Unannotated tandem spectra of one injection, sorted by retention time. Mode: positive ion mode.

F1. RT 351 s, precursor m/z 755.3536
85.0668:11 133.0890:15 157.0945:8 160.1204:9 167.0813:8 171.1196:10 173.1287:17 182.1101:8 219.0013:10 253.1933:19 269.2217:7 377.2200:7 385.1656:10 419.1778:13 458.1396:8 513.2768:8 515.3169:12 575.2845:9 591.3224:13 631.4299:8 633.3166:9 634.3439:17 635.2924:13 636.3187:12 693.3474:20 695.3304:51 695.6082:8 696.3239:16 728.3961:8 731.3150:8 732.3516:11 750.2457:7 751.3871:12 752.3264:11 753.3706:65 755.3519:100

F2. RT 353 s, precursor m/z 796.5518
171.0769:6 199.1516:4 209.0588:4 213.1308:4 221.1404:8 241.0235:5 261.1156:5 292.2285:5 319.1977:5 354.2290:4 371.1581:9 373.2367:5 385.1976:5 409.3149:5 413.1758:4 419.1687:5 469.1979:6 471.2249:7 483.3878:6 489.2223:8 503.1578:5 533.1076:4 625.7459:5 682.0818:7 701.4109:5 717.0911:4 723.4595:5 747.3280:4 747.4282:4 755.0771:5 771.4469:6 779.8389:5 790.4405:4 792.9706:7 794.5881:5 796.5502:100

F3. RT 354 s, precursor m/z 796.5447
87.0432:4 89.0586:4 102.0660:3 132.0757:3 139.1477:4 176.1429:3 177.1130:4 183.1071:4 203.1220:4 287.1396:3 292.2164:4 350.1951:3 402.1764:4 414.2824:4 414.7594:4 425.4896:3 433.1948:5 437.1350:3 437.7571:3 493.2956:3 507.3553:3 507.6729:4 556.3012:7 577.6498:3 657.3846:4 702.2561:3 715.5276:3 718.3234:3 763.6979:5 777.5566:5 778.1762:3 788.3060:4 792.8392:4 792.9879:4 793.5121:3 796.5455:100

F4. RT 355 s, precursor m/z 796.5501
132.0736:3 135.0793:3 213.1252:5 254.1431:3 313.0780:4 313.2418:3 313.9639:4 333.0966:3 375.0640:3 381.0564:3 387.1654:3 392.2390:3 419.1857:3 471.1276:3 484.8830:4 485.3169:4 513.0507:4 556.3032:3 563.3858:3 608.3768:3 639.4672:5 645.9269:3 717.7375:3 719.5056:3 727.3159:4 736.5020:3 738.3665:3 752.3506:3 755.4240:9 764.6715:3 784.4908:4 793.1760:3 793.4677:7 793.6854:5 794.9076:3 796.5466:100

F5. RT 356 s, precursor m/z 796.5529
85.0995:3 117.0892:4 141.1643:4 149.1329:4 177.1117:5 181.0969:4 200.1388:3 243.0103:4 283.1815:3 379.1012:4 385.1813:9 400.9702:4 449.2264:4 450.2491:3 546.2970:4 569.3202:3 599.7800:6 618.3551:4 623.2426:3 625.1874:6 628.3917:5 640.3920:3 673.3544:3 674.0851:4 677.3370:3 689.4805:4 698.4037:7 734.3710:3 747.9831:3 755.8126:3 793.2952:3 793.4969:4 793.5753:5 794.5237:8 794.9631:3 796.5473:100

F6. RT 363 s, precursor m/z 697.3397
105.0605:7 124.0812:10 131.0657:6 171.1204:6 180.0901:6 189.1622:6 225.1607:6 232.1270:5 243.1088:6 262.1023:5 283.1346:6 291.2354:7 357.1320:6 385.1782:5 421.2313:5 423.1779:8 469.2997:5 481.7792:8 492.7993:5 515.2708:11 517.2787:12 518.2673:5 518.3124:7 545.0035:11 578.2981:17 589.0647:10 635.3593:11 636.3377:7 636.7683:5 637.3140:19 638.3203:9 667.8192:5 694.8916:8 695.2582:9 695.3634:32 697.3469:100

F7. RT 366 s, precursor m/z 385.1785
84.0804:5 91.0536:12 128.1045:9 133.0640:8 134.0729:9 159.0489:7 221.2188:6 243.2072:4 317.9588:6 360.2229:6 367.2737:4 383.1385:4 385.1790:100

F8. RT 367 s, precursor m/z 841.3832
89.0567:7 121.1038:5 129.0699:6 153.0685:7 155.0836:5 165.0936:6 175.1012:6 184.0708:5 189.0466:7 210.1482:8 218.1278:7 222.9944:6 253.1405:5 263.1369:6 279.2085:10 355.2400:5 385.1882:11 479.2691:10 482.2613:5 488.2125:6 541.2704:9 543.3339:8 661.0015:6 662.3354:8 675.6284:8 718.4438:7 721.3611:19 723.4005:6 728.7343:8 781.3557:26 782.3693:12 832.4392:5 838.4207:6 838.5386:8 839.4006:37 841.3839:100

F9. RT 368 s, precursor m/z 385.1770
84.0779:4 99.0790:6 184.0481:6 193.1962:4 205.0262:5 251.1969:5 258.1078:6 265.2183:5 271.1523:5 342.2095:7 359.2255:7 369.9738:3 383.2429:6 383.2930:5 385.1753:100

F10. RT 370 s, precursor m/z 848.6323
87.0420:11 115.0726:9 117.0904:23 130.9457:10 167.1269:11 169.0948:11 173.1301:9 175.1298:16 184.0695:9 197.1305:9 219.1473:7 235.1469:8 237.1647:8 281.1596:10 291.1861:8 292.1996:7 343.1948:8 349.2589:12 353.2829:7 371.2947:7 383.2987:8 385.1793:7 387.2430:7 395.2335:8 436.2480:7 471.2741:11 487.2176:10 534.3364:8 605.6750:10 619.3514:9 635.3588:8 740.4391:10 769.3020:9 831.6176:16 842.9407:11 848.6287:100

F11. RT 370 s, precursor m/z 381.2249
89.0589:5 109.0992:4 121.0973:4 155.0205:6 171.0089:5 199.0737:4 219.0822:4 259.0594:5 261.1754:14 279.9714:6 308.1221:4 321.1898:4 321.2113:7 322.1954:11 323.1978:4 341.2239:16 359.2096:4 379.2519:7 381.2281:100

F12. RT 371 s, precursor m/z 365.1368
105.0032:8 145.9672:11 163.0749:8 177.1143:9 183.1881:7 219.1331:7 227.9675:7 309.2705:7 321.1866:7 348.2707:8 365.1382:100

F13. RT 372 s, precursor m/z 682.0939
87.0450:10 89.0594:100 102.0666:24 121.0621:13 124.0796:11 133.0854:58 134.0858:12 135.0726:10 144.0768:22 147.0795:11 155.0990:17 177.1112:41 188.1038:12 219.1195:10 221.1363:25 243.1428:17 247.2035:33 265.1667:13 284.1558:10 291.2287:15 298.1633:10 309.1851:10 363.1758:15 377.7604:12 385.1780:10 407.2005:38 435.2293:10 451.2405:10 495.2685:10 635.3477:10 674.7407:23 676.4018:15 676.7472:13 678.7947:19 680.0980:57 680.4284:37

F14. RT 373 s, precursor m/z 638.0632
85.0999:45 89.0584:93 121.0650:21 124.0810:17 131.0676:20 133.0850:73 135.0789:13 144.0781:27 149.0976:15 165.0903:33 166.0864:20 168.1066:18 175.0954:20 177.1137:29 188.1005:33 199.1234:29 221.1380:38 232.1326:20 247.2080:46 265.1549:15 291.2322:42 292.2341:16 311.2043:14 337.2045:14 393.2075:14 407.2066:31 451.2307:37 495.2572:27 630.3940:19 630.7291:25 631.3885:14 632.0499:21 632.3906:26 636.0758:82 636.4080:100 638.0592:98

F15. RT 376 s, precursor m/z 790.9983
85.1011:7 89.0584:29 90.0615:4 117.0892:4 121.0656:8 131.0724:5 133.0851:38 134.0872:4 136.0826:3 145.0991:4 146.0923:3 177.1119:20 178.1109:5 184.0753:4 199.1276:5 221.1392:11 243.1526:3 247.2048:15 248.2233:4 265.1628:5 273.2256:4 291.2316:13 307.1797:3 309.1927:3 335.2604:4 377.7501:3 407.2028:8 613.3313:4 780.0046:7 780.5086:8 782.4821:5 783.4887:3 788.5156:53 789.0209:38 789.4401:4 790.9972:100

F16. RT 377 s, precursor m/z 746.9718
85.1019:5 87.0428:4 89.0584:38 102.0686:6 117.0891:5 121.0642:5 131.0700:5 133.0848:42 147.0813:6 155.0981:4 163.1109:4 165.0925:4 175.0959:8 177.1123:16 199.1275:5 209.1164:6 221.1385:14 247.2048:19 265.1591:5 289.1555:4 291.2326:21 333.2208:4 335.2537:5 363.1766:5 391.1949:6 407.2037:3 451.2349:6 495.2554:6 736.4818:7 738.4644:9 738.9653:9 739.4532:5 744.4954:45 744.9932:50 746.9685:100

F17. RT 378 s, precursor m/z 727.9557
85.0993:5 87.0426:9 89.0586:25 102.0676:6 121.0633:10 133.0852:42 144.0750:13 146.0972:5 147.0801:7 149.0970:4 165.0888:9 166.0908:7 175.0950:5 177.1113:27 199.1244:8 221.1360:10 243.1450:5 247.2075:8 265.1672:10 287.1450:4 291.2300:8 333.2147:6 335.2612:11 363.1728:6 407.2029:11 419.2290:5 451.2321:11 664.3898:5 716.4430:15 716.9489:12 717.4468:6 724.9588:100 725.3156:4 725.4606:95 725.8376:4 725.9628:61

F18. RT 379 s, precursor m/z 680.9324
87.0455:2 89.0593:25 121.0644:6 127.1462:5 131.0688:4 133.0847:18 144.0776:4 147.0799:4 155.0999:3 165.0901:6 177.1108:12 199.1269:3 210.1179:3 221.1402:9 243.1543:8 247.2047:8 254.1416:3 265.1638:5 291.2307:9 309.1865:2 335.2577:3 407.2015:3 451.2301:6 495.2574:3 606.8784:2 669.9341:7 670.4405:6 670.9445:6 672.4235:11 672.9172:10 673.4202:4 677.4126:4 678.4572:28 678.9539:16 679.3719:3 680.9327:100

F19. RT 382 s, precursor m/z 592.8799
85.0988:15 89.0584:35 121.0631:12 133.0847:100 144.0728:17 147.0804:15 155.0998:20 165.0898:19 166.0898:18 168.1064:10 175.1441:9 177.1123:17 199.1254:21 210.1131:19 221.1380:25 230.1572:8 243.1432:8 248.2165:13 254.1478:13 291.2338:28 298.1707:10 305.2398:10 310.1894:11 333.2159:18 355.2299:10 451.2274:14 519.3262:11 549.3286:9 581.8846:12 584.3712:40 584.8687:26 585.3708:9 590.4030:18 590.7799:9 590.9044:26 592.8816:94

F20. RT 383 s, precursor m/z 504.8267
85.1001:39 89.0580:100 102.0681:39 121.0606:33 122.0636:20 133.0845:84 147.0822:18 155.0982:27 165.0913:55 177.1098:33 184.1011:18 190.1227:17 209.1216:18 227.1242:23 247.1952:23 276.1502:30 291.2356:62 298.1653:37 311.2031:24 311.7040:38 333.2166:30 355.7397:18 375.1967:27 407.1988:37 415.2459:24 430.7804:27 433.2476:45 433.7471:50 444.2284:20 451.2274:49 479.2538:18 496.3155:81 496.8200:46 504.8282:38

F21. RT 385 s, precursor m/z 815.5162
99.0801:1 133.0822:1 159.1167:1 175.0967:1 177.1157:2 184.0722:3 186.0846:2 232.1288:1 257.0227:1 257.1450:1 262.1949:1 292.2397:1 305.2453:1 321.1111:1 338.2105:1 451.2212:1 480.2155:1 551.2979:2 567.3087:2 588.8129:1 691.3647:2 721.5151:1 729.4033:6 730.4140:2 751.3693:1 752.4039:2 794.5372:2 811.4089:2 811.5569:4 812.4149:4 812.5289:1 812.5909:1 813.0052:2 813.5164:1 813.8047:2 815.5125:100

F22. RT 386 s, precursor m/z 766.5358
85.1038:15 87.0433:25 89.0576:23 133.0867:34 146.0952:6 165.0891:5 166.0898:7 177.1080:10 186.0960:6 209.1154:6 209.1349:6 247.2065:22 259.1188:8 291.2340:24 293.2305:6 313.0798:5 317.2469:7 323.1868:6 353.2275:6 363.4059:8 385.2380:5 390.2391:6 446.7583:5 491.2094:5 495.2643:5 580.3427:5 581.8320:5 685.3629:5 739.4286:5 747.9951:5 749.4958:20 750.5049:5 759.7700:6 763.4269:32 764.5364:6 766.5361:100

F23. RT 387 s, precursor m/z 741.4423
85.1004:4 89.0576:10 133.0866:7 159.0984:3 161.1306:4 177.1095:6 188.0922:3 191.7899:5 215.0892:4 242.2833:3 247.2123:3 255.1164:4 302.1278:3 350.2673:3 441.3044:3 451.2237:3 472.2237:3 497.2947:4 501.3355:4 581.7490:4 582.2714:3 619.3214:4 625.3631:4 640.3018:4 678.3632:4 683.4495:4 684.3818:4 737.3620:6 737.4892:4 738.3842:7 739.3845:9 739.4440:4 739.4893:4 739.8158:4 739.9337:3 741.4390:100

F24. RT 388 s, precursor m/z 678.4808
87.0428:8 89.0592:18 121.0636:7 122.0657:5 124.0696:5 133.0844:9 141.1328:6 149.0949:6 155.0652:7 166.1317:4 175.0992:8 177.1049:4 191.0961:5 215.0893:5 242.2803:4 247.2013:8 248.2050:5 263.1576:4 273.2271:6 291.2327:19 292.2311:7 315.1825:5 337.7536:7 467.9127:4 468.3442:6 511.4252:5 515.2923:5 535.3348:5 597.3311:8 661.4489:13 662.4723:7 663.4265:5 674.7371:4 675.3674:9 675.4380:7 678.4831:100

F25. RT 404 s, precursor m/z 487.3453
81.0288:35 85.0998:54 98.9864:48 121.1004:100 123.1190:46 135.1151:37 151.1501:35 170.1592:50 176.0790:41 201.0810:50 214.9900:39 218.0775:35 219.1228:43 221.2241:56 288.9202:52 291.2230:39 321.2475:43 327.8116:30 329.1529:59 329.1830:57 353.3009:59 359.1016:57 363.1655:31 365.2726:31 371.9813:41 404.9295:39 422.9289:31 447.2919:41 455.2836:52 467.3806:39 467.4572:31 468.2622:57 471.2979:41 483.6987:31 485.1930:44 485.3211:37

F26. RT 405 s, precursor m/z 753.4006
101.0595:4 125.0013:5 188.0969:4 199.1518:5 201.1631:7 206.7796:5 213.1638:7 229.1172:4 259.1985:4 283.2549:4 315.1845:5 337.2965:5 353.8652:4 387.3293:4 388.2645:6 393.2718:7 395.1908:5 428.2814:5 454.2936:5 459.2213:4 480.1407:4 497.3480:5 513.3168:21 516.3592:5 573.3372:12 624.1593:5 625.3360:5 633.3623:7 634.3666:4 693.3823:19 708.4559:5 750.3965:5 750.7017:4 751.4304:28 751.5076:19 753.4047:100

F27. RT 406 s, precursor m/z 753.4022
86.0948:6 87.0479:7 125.0984:5 127.1507:8 146.0904:5 159.1160:14 170.0506:6 175.1312:6 177.1132:11 209.1411:7 213.1628:6 217.1452:6 230.2724:6 243.1186:6 290.2578:6 306.1720:8 347.7019:6 453.3016:6 511.3406:9 513.3273:6 559.8197:8 561.0403:7 571.3541:10 573.3468:7 632.3570:7 633.3640:12 634.3891:7 691.3874:9 693.3860:18 694.3885:9 725.8592:6 751.1921:6 751.4236:32 751.5284:36 751.8277:10 753.4044:100

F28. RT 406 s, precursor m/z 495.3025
81.0281:6 85.1000:5 117.0912:8 124.1221:9 161.1357:5 191.1426:3 193.0912:6 219.1187:4 231.2106:4 233.2233:6 244.9421:4 251.2377:5 267.9182:5 291.1923:4 293.2437:10 297.2602:6 299.2752:6 301.1521:4 307.1075:6 315.2308:8 326.0959:5 348.7492:6 375.2504:20 395.2380:9 419.2340:6 433.2757:6 435.0085:6 435.2769:28 436.2721:7 442.8183:4 459.2248:6 479.3592:6 493.2027:4 493.2657:8 493.3099:20 495.2954:100

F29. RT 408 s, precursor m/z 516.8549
81.0304:24 89.0585:95 102.0663:19 111.1171:20 117.0895:20 118.9012:19 133.0849:100 135.1180:20 144.0773:60 155.0974:20 157.1059:20 166.0932:20 177.1121:32 178.9464:20 195.1201:19 221.1384:60 222.1418:33 231.2189:27 232.1296:35 232.1847:20 239.1561:24 244.1607:42 245.0808:22 254.1389:31 333.1966:26 353.2245:19 417.2427:50 417.7388:27 476.3097:20 497.8604:22 505.8626:35 508.3390:97 508.8383:68 509.3419:22 516.8542:93

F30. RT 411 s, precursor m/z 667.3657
89.0585:6 99.0825:4 121.0627:5 133.0830:5 145.0979:5 146.0919:4 149.1354:6 183.0993:4 183.1240:3 189.1066:4 194.1116:3 237.1473:4 265.1432:3 274.1970:3 330.1945:3 366.3990:4 377.0598:3 427.2269:5 427.2886:4 485.3252:7 487.3053:10 545.3394:3 547.3252:10 548.3235:4 549.3634:4 605.3764:6 607.3508:19 608.3555:4 650.0615:5 653.7900:4 663.4703:13 664.4697:32 665.0934:10 665.3884:26 665.4792:9 667.3643:100

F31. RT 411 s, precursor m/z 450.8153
80.0514:26 83.0869:17 87.0461:14 89.0576:88 92.9760:17 104.0075:17 117.0914:15 128.0793:16 133.0842:75 144.0728:18 155.0998:30 166.0871:23 169.1116:17 177.1128:18 188.1038:15 199.1247:19 210.1230:19 235.1793:18 254.1369:24 276.1484:19 293.1439:15 296.6874:18 345.2357:21 351.1995:100 351.7124:18 353.1807:21 377.2023:26 430.2996:20 442.3107:77 442.8085:41 448.2744:19 448.7569:22 449.2407:22 450.8174:19

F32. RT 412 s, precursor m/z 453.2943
89.0577:15 91.0638:6 97.1021:7 107.0829:7 124.0739:6 133.0819:15 177.1110:16 210.0952:11 232.1309:10 254.1427:10 271.2555:7 272.1570:7 287.1378:7 309.2096:7 315.1771:8 315.2243:9 316.3008:12 329.1923:8 338.9597:6 351.1995:26 352.1977:8 363.2479:7 393.2103:9 406.3370:7 414.2996:6 427.1360:10 450.2832:7 451.3169:6 453.2949:100

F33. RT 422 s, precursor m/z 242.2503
85.0999:21 99.1189:5 131.0820:4 200.9168:4 201.0819:6 242.2478:100

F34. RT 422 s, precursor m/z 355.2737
77.0054:26 78.0046:22 81.0683:14 85.0446:25 93.0349:43 111.1166:14 113.0743:21 141.1064:18 147.0507:25 147.0841:39 167.1062:18 169.1966:18 193.0816:27 223.2444:17 235.1284:18 253.2428:18 269.2457:27 290.8238:15 292.1310:16 296.2979:19 312.2877:12 313.2946:36 314.2956:12 331.2619:20 331.2991:100 332.3018:42 353.2282:16

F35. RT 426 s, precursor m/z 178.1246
119.0544:11 123.0777:7 150.1028:5 178.1246:100

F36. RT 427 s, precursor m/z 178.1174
119.0449:19 151.8650:9 160.0571:7 162.0746:7 178.1213:100

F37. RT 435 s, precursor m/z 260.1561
167.0334:55 175.0603:53 175.1586:100 176.0608:47 189.0565:68 194.9791:58 201.1063:47 217.1289:55

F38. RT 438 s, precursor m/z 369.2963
80.9505:7 176.1459:5 194.9561:7 243.2915:7 291.1062:7 333.1271:5 349.3077:6 352.2888:14 369.3014:100

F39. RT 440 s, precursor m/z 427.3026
116.0562:3 165.0907:4 166.0843:8 172.1395:3 173.0246:3 189.0146:3 255.0647:2 305.2422:3 310.3113:2 319.2130:3 336.3268:3 356.0952:4 361.0864:2 382.3346:2 383.3293:2 409.3806:3 414.3104:3 427.3037:100

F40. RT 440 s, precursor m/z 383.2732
95.0843:9 122.0339:9 146.0467:6 274.1360:5 292.8682:5 308.2269:5 320.0491:8 338.3419:6 341.2452:5 381.2351:10 383.2753:100

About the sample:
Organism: Homo sapiens
Acquired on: maXis impact HD
Study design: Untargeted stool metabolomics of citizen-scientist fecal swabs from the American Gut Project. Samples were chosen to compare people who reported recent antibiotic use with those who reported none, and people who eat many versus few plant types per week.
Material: stool (fecal swab)
Method: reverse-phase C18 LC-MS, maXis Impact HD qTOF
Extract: 90% ethanol-water
Title: American Gut Phase 1 - Metabolomics
Keywords: human, stool, fecal, metabolome
